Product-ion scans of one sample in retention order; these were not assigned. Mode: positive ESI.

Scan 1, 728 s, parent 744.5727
184.0719/100
603.5362/85
604.5363/36
359.2562/26
600.5019/13
120.9652/12
200.9489/9
605.5356/8
336.9240/8
603.4634/7
742.5674/6
81.0692/6
701.4391/6
702.4492/6

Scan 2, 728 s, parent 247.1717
124.0856/100
148.0862/19
107.0599/12
83.0596/8
66.0326/5
125.0874/5
165.1121/4

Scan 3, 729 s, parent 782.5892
184.0720/100
780.5494/21
146.9806/15
721.4756/15
597.4843/13
722.4811/6
598.4870/5
575.5006/4

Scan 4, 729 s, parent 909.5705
283.0182/100
430.9107/38
362.9252/26
226.9500/25
649.5143/14
498.8977/10
566.8847/8
907.5262/8
650.5195/7
284.0195/6
837.6790/6
629.5459/6
651.5353/6
628.5366/6

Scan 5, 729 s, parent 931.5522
286.9890/100
226.9497/43
929.5079/24
158.9646/19
362.9299/14
796.5204/12
780.5427/11
456.8410/8
804.5499/8
430.9129/8
283.0167/8
808.5761/8
726.5480/8
676.8893/7

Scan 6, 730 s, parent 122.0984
106.0645/100
120.0796/54
79.0534/49
77.0376/40
107.0716/38
92.0484/18
105.0437/12
80.0504/9
108.0748/9
91.0522/8
78.0345/7
94.0642/7
95.0487/6
65.0391/5

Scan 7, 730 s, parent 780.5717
184.0722/100
597.4839/46
721.4765/40
146.9805/37
722.4852/18
598.4883/17
575.5026/11
723.4891/7
576.5105/6
86.0961/5
185.0758/4

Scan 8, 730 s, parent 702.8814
226.9506/100
184.0718/52
158.9641/15
362.9235/14
430.9139/12
185.0743/8
294.9355/6
90.9765/6

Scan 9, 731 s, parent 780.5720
184.0725/100
146.9805/32
597.4862/27
721.4777/26
598.4861/13
722.4814/13
575.5042/10
86.0959/7
185.0765/5

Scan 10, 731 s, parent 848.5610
780.5532/100
781.5557/46
721.4786/34
184.0735/28
597.4860/25
782.5688/18
502.3275/16
478.3301/14
86.0969/13
598.4789/11
722.4965/10
146.9853/9
503.3287/9
277.9619/8

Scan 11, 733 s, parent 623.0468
540.0073/100
477.9883/39
558.0203/23
455.9869/16
475.9944/15
351.9624/12
541.0125/11
413.9787/11
393.9716/10
415.9706/10
331.9548/5
125.9886/5
353.9556/5
559.0156/5

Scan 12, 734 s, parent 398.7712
337.2040/100
319.1924/82
338.2068/23
86.0950/21
320.1974/14
313.2051/13
295.1932/12
163.0149/9
331.2167/9
125.0001/9
321.2045/9
115.9611/8
355.2185/7
339.2222/6

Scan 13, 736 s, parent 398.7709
337.2041/100
319.1949/78
86.0946/22
338.2094/21
320.1972/18
214.9135/14
181.0268/13
250.9370/13
331.2149/12
313.2039/12
163.0157/11
232.9296/10
124.9988/8
355.2118/7

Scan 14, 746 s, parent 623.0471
540.0046/100
477.9888/38
558.0159/31
475.9946/21
393.9708/19
455.9872/17
541.0047/16
413.9770/15
415.9726/15
331.9551/11
289.9432/7
351.9637/7
353.9557/6
559.0185/5

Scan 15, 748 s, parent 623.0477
540.0061/100
477.9889/40
558.0152/34
393.9705/19
475.9941/16
415.9719/14
455.9890/12
413.9747/11
541.0082/10
331.9547/9
351.9611/7
457.9797/6
289.9430/5

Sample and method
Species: Homo sapiens
Instrument: maXis
Clinical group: inflammatory bowel disease
Material: blood serum
Study: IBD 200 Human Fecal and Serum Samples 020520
